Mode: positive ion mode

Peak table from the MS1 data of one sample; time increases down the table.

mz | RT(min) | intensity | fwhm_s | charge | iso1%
110.021 | 8.56 | 2.9e1 | 64 | - | -
112.519 | 8.57 | 1.1e1 | 7 | - | -
111.987 | 8.59 | 2.8e1 | 8 | - | -
143.049 | 8.59 | 8.1e0 | 4 | - | -
154.993 | 8.60 | 1.3e1 | 3 | - | -
137.991 | 8.60 | 9.1e0 | 4 | - | -
241.897 | 8.61 | 1.8e1 | 6 | - | -
184.994 | 8.61 | 1.1e1 | 5 | - | -
130.014 | 8.62 | 2.0e1 | 4 | - | -
169.986 | 8.62 | 1.9e1 | 10 | - | -
156.979 | 8.62 | 1.1e1 | 5 | - | -
265.113 | 8.62 | 9.9e0 | 5 | - | -
169.979 | 8.63 | 1.5e1 | 5 | - | -
153.994 | 8.63 | 1.1e1 | 7 | - | -
241.891 | 8.64 | 1.5e1 | 3 | - | -
145.930 | 8.65 | 9.1e0 | 4 | - | -
130.011 | 8.66 | 1.7e1 | 6 | - | -
258.893 | 8.67 | 9.6e0 | 5 | - | -
115.971 | 8.68 | 1.9e1 | 7 | - | -
154.998 | 8.71 | 1.7e1 | 4 | - | -
130.012 | 8.73 | 1.3e1 | 3 | - | -
142.964 | 8.73 | 9.1e0 | 6 | - | -
112.962 | 8.74 | 1.7e1 | 5 | - | -
112.523 | 8.77 | 9.1e0 | 3 | - | -
111.985 | 8.78 | 1.9e1 | 8 | - | -
169.985 | 8.79 | 1.9e1 | 8 | - | -
241.891 | 8.79 | 1.8e1 | 16 | - | -
111.523 | 8.81 | 1.9e1 | 33 | - | -
102.020 | 8.81 | 1.3e1 | 5 | - | -
303.893 | 8.82 | 9.8e0 | 8 | - | -
154.998 | 8.83 | 1.7e1 | 5 | - | -
143.958 | 8.83 | 8.1e0 | 6 | - | -
112.963 | 8.84 | 1.6e1 | 4 | - | -
110.020 | 8.85 | 2.7e1 | 10 | - | -
158.009 | 8.85 | 2.4e1 | 26 | - | -
112.520 | 8.87 | 1.1e1 | 5 | - | -
102.014 | 8.87 | 8.7e0 | 7 | - | -
100.015 | 8.88 | 9.1e0 | 4 | - | -
184.988 | 8.90 | 1.6e1 | 4 | - | -
159.967 | 8.92 | 1.5e1 | 6 | - | -
143.965 | 8.93 | 1.8e1 | 13 | - | -
113.017 | 8.93 | 1.1e1 | 8 | - | -
149.960 | 8.93 | 8.1e0 | 6 | - | -
111.525 | 8.94 | 1.7e1 | 5 | - | -
236.950 | 8.94 | 8.1e0 | 4 | - | -
139.990 | 8.95 | 1.6e1 | 4 | - | -
169.982 | 8.95 | 1.6e1 | 10 | - | -
156.977 | 8.95 | 1.5e1 | 4 | - | -
111.521 | 8.95 | 1.8e1 | 10 | - | -
154.996 | 8.99 | 1.9e1 | 10 | - | -
171.999 | 9.00 | 1.4e1 | 4 | - | -
297.248 | 9.00 | 1.3e1 | 5 | - | -
115.968 | 9.02 | 2.3e1 | 20 | - | -
184.989 | 9.02 | 1.4e1 | 4 | - | -
139.994 | 9.03 | 2.7e1 | 5 | - | -
100.512 | 9.03 | 1.9e1 | 6 | - | -
117.960 | 9.05 | 1.2e1 | 11 | - | -
114.975 | 9.05 | 1.2e1 | 4 | - | -
420.226 | 9.06 | 1.1e1 | 3 | - | -
279.237 | 9.06 | 1.1e1 | 2 | - | -
141.965 | 9.07 | 4.6e1 | 40 | - | -
486.110 | 9.07 | 3.0e1 | 3 | - | -
410.181 | 9.07 | 2.6e1 | 3 | - | -
111.988 | 9.07 | 1.5e1 | 2 | - | -
126.966 | 9.07 | 7.1e0 | 4 | - | -
487.108 | 9.08 | 1.9e1 | 4 | - | -
489.129 | 9.08 | 1.4e1 | 6 | - | -
487.263 | 9.08 | 1.0e1 | 2 | - | -
147.068 | 9.08 | 8.1e0 | 5 | - | -
466.229 | 9.09 | 3.3e1 | 6 | - | -
366.043 | 9.09 | 1.1e1 | 5 | - | -
221.055 | 9.09 | 9.1e0 | 3 | - | -
222.055 | 9.09 | 7.9e0 | 4 | - | -
281.110 | 9.10 | 2.5e1 | 7 | - | -
425.137 | 9.10 | 2.4e1 | 2 | - | -
186.960 | 9.11 | 4.4e1 | 4 | - | -
369.175 | 9.11 | 2.1e1 | 7 | - | -
410.169 | 9.12 | 2.6e1 | 5 | - | -
475.265 | 9.12 | 1.9e1 | 6 | - | -
258.906 | 9.12 | 8.1e0 | 5 | - | -
130.015 | 9.13 | 1.7e1 | 7 | - | -
425.145 | 9.14 | 2.8e1 | 3 | - | -
171.998 | 9.14 | 1.5e1 | 14 | - | -
288.300 | 9.14 | 1.5e1 | 5 | - | -
140.998 | 9.14 | 8.1e0 | 4 | - | -
303.894 | 9.14 | 7.7e0 | 7 | - | -
144.985 | 9.15 | 9.1e0 | 4 | - | -
139.993 | 9.16 | 2.4e1 | 8 | - | -
114.969 | 9.16 | 1.1e1 | 7 | - | -
169.979 | 9.17 | 1.8e1 | 12 | - | -
147.069 | 9.17 | 1.3e1 | 3 | - | -
111.987 | 9.17 | 2.1e1 | 10 | - | -
236.944 | 9.19 | 7.1e0 | 5 | - | -
143.963 | 9.23 | 1.8e1 | 6 | - | -
117.964 | 9.23 | 8.7e0 | 14 | - | -
184.993 | 9.24 | 1.2e1 | 3 | - | -
111.984 | 9.27 | 2.7e1 | 4 | - | -
186.961 | 9.28 | 4.4e1 | 6 | - | -
158.004 | 9.28 | 2.3e1 | 5 | - | -
115.972 | 9.28 | 1.6e1 | 11 | - | -
100.509 | 9.29 | 1.9e1 | 6 | - | -
165.994 | 9.29 | 8.1e0 | 5 | - | -
154.995 | 9.30 | 1.9e1 | 9 | - | -
149.959 | 9.31 | 7.8e0 | 3 | - | -
111.522 | 9.32 | 2.0e1 | 6 | - | -
141.002 | 9.32 | 8.1e0 | 4 | - | -
112.521 | 9.33 | 1.6e1 | 6 | - | -
145.934 | 9.33 | 1.5e1 | 4 | - | -
417.243 | 9.33 | 9.1e0 | 6 | - | -
111.988 | 9.34 | 3.4e1 | 6 | - | -
169.983 | 9.34 | 1.8e1 | 5 | - | -
112.964 | 9.34 | 2.0e1 | 9 | - | -
159.970 | 9.34 | 1.2e1 | 6 | - | -
241.888 | 9.35 | 1.9e1 | 11 | - | -
143.964 | 9.35 | 1.8e1 | 4 | - | -
142.964 | 9.36 | 7.7e0 | 6 | - | -
112.517 | 9.37 | 9.1e0 | 5 | - | -
139.996 | 9.39 | 1.9e1 | 4 | - | -
101.077 | 9.39 | 8.6e0 | 3 | - | -
115.969 | 9.40 | 2.1e1 | 6 | - | -
130.013 | 9.42 | 1.4e1 | 11 | - | -
159.971 | 9.45 | 1.1e1 | 4 | - | -
137.970 | 9.45 | 9.1e0 | 3 | - | -
130.009 | 9.46 | 1.6e1 | 3 | - | -
154.997 | 9.47 | 1.7e1 | 5 | - | -
156.974 | 9.47 | 1.4e1 | 6 | - | -
112.516 | 9.47 | 1.1e1 | 8 | - | -
113.019 | 9.47 | 1.1e1 | 24 | - | -
117.960 | 9.47 | 7.5e0 | 3 | - | -
171.998 | 9.48 | 1.6e1 | 8 | - | -
117.936 | 9.48 | 8.6e0 | 6 | - | -
141.967 | 9.49 | 3.6e1 | 8 | - | -
149.957 | 9.50 | 8.1e0 | 3 | - | -
158.009 | 9.51 | 2.5e1 | 22 | - | -
165.992 | 9.53 | 9.2e0 | 5 | - | -
115.970 | 9.54 | 2.0e1 | 3 | - | -
111.988 | 9.55 | 1.8e1 | 5 | - | -
111.522 | 9.56 | 2.0e1 | 26 | - | -
184.991 | 9.57 | 1.4e1 | 5 | - | -
303.888 | 9.59 | 1.0e1 | 6 | - | -
114.970 | 9.59 | 9.1e0 | 9 | - | -
169.984 | 9.60 | 1.6e1 | 4 | - | -
130.010 | 9.60 | 1.2e1 | 13 | - | -
130.971 | 9.61 | 4.8e1 | 48 | - | -
145.938 | 9.61 | 1.7e1 | 5 | - | -
111.985 | 9.64 | 2.3e1 | 15 | - | -
112.963 | 9.64 | 2.0e1 | 5 | - | -
186.966 | 9.67 | 4.7e1 | 5 | - | -
139.990 | 9.67 | 2.3e1 | 18 | - | -
241.891 | 9.67 | 1.9e1 | 7 | - | -
275.209 | 9.68 | 8.1e0 | 6 | - | -
113.017 | 9.69 | 1.5e1 | 6 | - | -
112.520 | 9.69 | 1.3e1 | 10 | - | -
149.960 | 9.69 | 7.1e0 | 5 | - | -
102.018 | 9.71 | 1.0e1 | 5 | - | -
111.525 | 9.72 | 1.6e1 | 8 | - | -
140.997 | 9.72 | 1.6e1 | 5 | - | -
169.981 | 9.73 | 1.7e1 | 6 | - | -
112.961 | 9.74 | 1.6e1 | 4 | - | -
184.992 | 9.77 | 1.7e1 | 9 | - | -
171.995 | 9.77 | 1.3e1 | 8 | - | -
139.991 | 9.78 | 2.4e1 | 8 | - | -
130.016 | 9.78 | 1.3e1 | 9 | - | -
258.891 | 9.80 | 1.1e1 | 8 | - | -
145.934 | 9.82 | 1.7e1 | 4 | - | -
115.969 | 9.83 | 2.5e1 | 13 | - | -
183.089 | 9.84 | 2.2e1 | 8 | - | -
169.985 | 9.84 | 1.4e1 | 6 | - | -
114.973 | 9.84 | 1.0e1 | 6 | - | -
303.890 | 9.84 | 9.1e0 | 7 | - | -
172.001 | 9.85 | 1.3e1 | 4 | - | -
113.018 | 9.86 | 1.5e1 | 5 | - | -
199.995 | 9.86 | 8.7e0 | 5 | - | -
117.964 | 9.87 | 7.8e0 | 6 | - | -
186.963 | 9.89 | 4.7e1 | 16 | - | -
130.014 | 9.89 | 1.1e1 | 4 | - | -
143.964 | 9.89 | 1.7e1 | 9 | - | -
159.973 | 9.89 | 1.5e1 | 4 | - | -
101.069 | 9.89 | 8.0e0 | 6 | - | -
100.512 | 9.90 | 2.4e1 | 4 | - | -
158.009 | 9.91 | 2.4e1 | 29 | - | -
241.892 | 9.91 | 1.6e1 | 8 | - | -
182.989 | 9.91 | 1.4e1 | 4 | - | -
100.012 | 9.94 | 8.1e0 | 5 | - | -
126.965 | 9.94 | 9.1e0 | 5 | - | -
100.511 | 9.96 | 2.9e1 | 28 | - | -
303.894 | 9.97 | 8.8e0 | 5 | - | -
111.986 | 9.98 | 1.9e1 | 6 | - | -
113.016 | 9.98 | 1.1e1 | 11 | - | -
112.524 | 9.99 | 1.0e1 | 4 | - | -
130.011 | 9.99 | 1.2e1 | 5 | - | -
199.994 | 9.99 | 9.1e0 | 3 | - | -
171.998 | 10.00 | 1.1e1 | 4 | - | -
154.996 | 10.01 | 2.1e1 | 8 | - | -
241.894 | 10.01 | 1.7e1 | 4 | - | -
128.956 | 10.04 | 4.8e1 | 66 | - | -
141.965 | 10.05 | 3.9e1 | 8 | - | -
415.220 | 10.05 | 2.9e1 | 4 | - | -
139.994 | 10.05 | 2.7e1 | 10 | - | -
114.971 | 10.05 | 1.3e1 | 3 | - | -
